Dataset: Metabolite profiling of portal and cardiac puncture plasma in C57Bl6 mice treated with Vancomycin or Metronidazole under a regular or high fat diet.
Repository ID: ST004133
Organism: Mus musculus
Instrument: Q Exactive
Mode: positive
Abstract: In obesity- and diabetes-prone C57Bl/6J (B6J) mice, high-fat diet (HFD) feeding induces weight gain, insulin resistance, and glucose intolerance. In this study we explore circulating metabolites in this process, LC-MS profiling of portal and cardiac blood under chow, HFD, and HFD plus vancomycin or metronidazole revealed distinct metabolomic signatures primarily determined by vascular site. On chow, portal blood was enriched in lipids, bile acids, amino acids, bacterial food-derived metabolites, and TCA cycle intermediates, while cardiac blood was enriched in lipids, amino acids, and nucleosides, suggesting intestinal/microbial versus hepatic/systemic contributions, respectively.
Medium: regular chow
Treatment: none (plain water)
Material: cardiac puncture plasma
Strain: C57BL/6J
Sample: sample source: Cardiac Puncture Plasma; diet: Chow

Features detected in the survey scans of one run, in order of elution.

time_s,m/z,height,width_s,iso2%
479,550.287,4.0e5,3,13
479,370.049,3.2e5,6,-
479,140.042,2.3e5,3,-
479,474.288,2.1e5,6,-
480,131.117,4.2e5,3,-
480,355.279,8.4e5,4,-
481,176.010,7.3e5,4,9
481,160.036,6.1e5,4,-
481,487.295,3.2e5,5,-
481,114.091,1.5e6,2,-
481,304.173,2.3e5,5,-
482,106.086,3.8e5,4,-
482,173.200,2.1e5,22,-
482,217.103,2.0e5,10,-
482,143.153,3.2e5,22,-
482,165.099,2.2e5,3,-
482,563.798,2.1e5,3,-
482,429.242,1.9e5,4,-
483,143.117,2.1e6,3,-
483,126.091,1.3e6,3,-
483,176.028,4.3e5,5,-
483,173.077,3.0e5,14,-
483,270.108,2.0e5,3,-
483,254.134,3.4e5,3,-
483,552.808,2.5e5,4,-
483,86.059,2.3e5,5,-
483,541.817,2.0e5,4,-
483,334.257,4.7e5,3,-
483,167.633,1.9e5,3,-
484,171.016,7.7e5,1,-
484,204.675,1.8e5,3,-
484,170.020,4.1e5,3,-
484,290.157,3.0e5,3,-
484,239.147,1.9e5,20,-
484,154.046,9.8e5,3,-
484,354.136,2.7e5,3,-
484,214.084,2.0e5,2,-
485,391.120,8.9e5,3,-
485,132.112,5.1e5,3,-
485,546.350,3.3e5,5,-
485,578.317,2.3e5,4,-
485,543.322,1.9e5,5,-
485,192.997,2.0e6,3,6
485,120.002,1.4e6,4,-
485,208.971,7.3e5,3,12
485,135.976,3.7e5,4,-
485,347.031,3.3e5,2,-
485,485.092,3.1e5,2,-
485,116.033,3.0e5,4,-
485,562.343,2.9e5,4,-
485,428.071,1.9e5,2,-
485,177.024,2.6e6,3,-
485,152.067,6.2e5,3,-
485,331.057,6.2e5,2,-
485,87.055,5.3e5,4,-
485,519.322,4.2e5,5,-
485,625.331,3.6e5,3,-
485,274.036,2.4e5,3,-
486,146.979,3.5e5,20,-
486,636.322,2.9e5,3,-
486,540.363,2.5e5,3,-
486,174.049,3.2e5,3,-
486,213.037,2.1e5,2,-
486,256.095,1.9e5,3,-
486,427.299,3.4e5,5,-
487,647.313,2.9e5,3,-
487,345.136,1.0e6,3,4
488,496.301,4.1e5,6,-
488,167.012,2.1e5,18,-
489,84.044,2.4e5,2,-
489,77.079,1.0e6,3,-
489,152.146,1.4e6,3,-
489,77.078,1.1e6,1,-
489,110.026,5.7e5,3,-
490,174.148,1.8e5,5,-
490,509.308,2.6e5,3,-
491,130.043,3.5e5,4,-
491,207.013,1.2e6,6,-
491,191.039,2.7e6,6,-
491,247.165,9.9e5,10,-
491,203.113,6.6e5,3,-
491,272.206,2.6e5,2,-
491,543.113,2.5e5,5,-
492,167.021,2.1e6,5,-
492,70.065,1.8e6,1,-
492,488.164,1.0e6,3,-
492,171.075,9.3e5,3,-
492,244.585,6.4e5,4,-
492,170.055,5.4e5,5,-
492,375.062,2.9e5,6,-
492,124.086,2.3e5,4,-
492,315.125,1.4e6,5,-
492,116.065,4.9e5,1,-
492,102.054,2.7e5,5,-
492,526.120,2.0e5,5,-
492,219.096,6.5e5,3,-
492,129.065,2.3e5,3,-
492,695.185,2.3e5,4,-
492,127.049,7.3e5,3,-
492,116.065,7.2e5,1,-
492,337.106,5.7e5,5,-
492,168.005,5.4e5,5,-
492,131.046,3.8e5,3,-
492,222.987,3.3e5,4,-
493,101.070,2.5e6,3,-
493,161.091,1.1e6,4,-
493,290.157,7.6e5,3,-
493,359.088,5.7e5,6,-
493,186.028,4.2e5,3,-
493,154.096,2.9e5,2,-
493,187.035,2.5e5,3,-
493,132.101,8.2e5,5,-
493,71.068,2.9e5,3,-
494,527.139,5.1e5,6,-
494,231.132,3.6e5,3,-
494,146.080,2.2e5,6,-
494,157.096,2.1e5,3,-
494,187.035,1.8e5,1,-
494,203.138,4.3e5,3,-
494,183.073,3.0e5,4,-
494,199.047,2.0e5,1,-
494,786.591,1.8e5,3,-
494,192.042,2.0e5,2,-
494,409.111,1.8e5,4,-
495,160.033,8.0e5,2,-
495,506.203,3.7e5,2,-
495,535.317,2.5e5,3,-
495,240.100,1.7e6,4,-
495,138.052,8.9e5,3,-
495,146.117,5.6e5,3,-
495,75.099,4.8e5,14,-
495,550.287,3.7e5,3,-
495,222.015,2.7e5,6,-
495,413.320,2.0e5,3,-
496,534.313,9.6e5,3,-
496,217.128,7.8e5,3,-
496,475.198,2.2e5,2,-
496,465.282,2.1e5,2,-
496,144.101,2.0e5,2,-
496,512.331,1.6e6,4,-
496,172.058,1.3e6,3,-
496,382.116,8.4e5,3,-
496,186.111,4.1e5,3,-
496,135.101,2.7e5,15,-
496,719.261,2.0e5,2,-
496,276.178,1.8e5,3,-
496,220.018,7.9e5,6,-
496,180.571,2.9e5,3,-
496,139.020,2.4e5,3,-
496,169.031,2.0e5,3,-
497,186.057,2.7e6,3,4
497,398.090,1.1e6,3,12
497,449.128,6.0e5,3,-
497,518.816,3.8e5,5,-
497,130.085,2.3e5,5,-
497,191.101,2.4e5,4,-
499,207.205,5.7e5,3,-
500,148.113,2.3e5,6,-
500,105.103,1.5e6,4,-
500,243.181,9.0e5,3,38
500,190.106,2.3e5,5,-
501,199.155,5.4e5,4,-
501,116.106,2.1e5,4,-
502,90.976,2.1e5,11,-
502,365.113,2.1e6,4,5
502,143.153,3.1e5,13,-
503,175.107,3.0e5,5,-
503,179.151,2.3e5,3,-
503,357.294,8.9e5,3,-
503,173.077,2.5e5,5,-
503,240.179,1.8e5,5,-
504,385.289,7.9e5,4,-
504,144.981,5.7e5,50,-
504,379.173,5.5e5,3,-
504,540.327,8.4e5,8,-
504,161.129,6.1e5,3,-
504,182.114,1.9e5,3,-
505,133.073,2.7e6,1,-
505,132.101,3.3e5,1,-
505,132.070,1.7e6,2,-
505,141.982,3.1e5,13,-
505,139.122,2.9e5,7,-
505,276.142,2.7e5,4,-
505,612.796,2.2e5,3,-
506,375.712,5.8e5,4,-
506,161.968,3.5e5,15,-
506,202.074,3.4e5,3,-
506,163.122,6.0e5,5,-
506,438.176,3.8e5,4,-
506,135.084,2.0e5,3,-
506,547.264,1.2e6,4,-
506,176.039,6.8e5,4,-
507,678.330,8.5e5,3,-
507,234.000,6.7e5,3,-
507,264.141,5.1e5,3,-
507,152.021,3.3e5,8,-
507,307.107,5.0e5,4,-
507,172.030,4.2e5,6,-
507,301.099,3.4e5,3,-
507,563.342,3.0e5,2,-
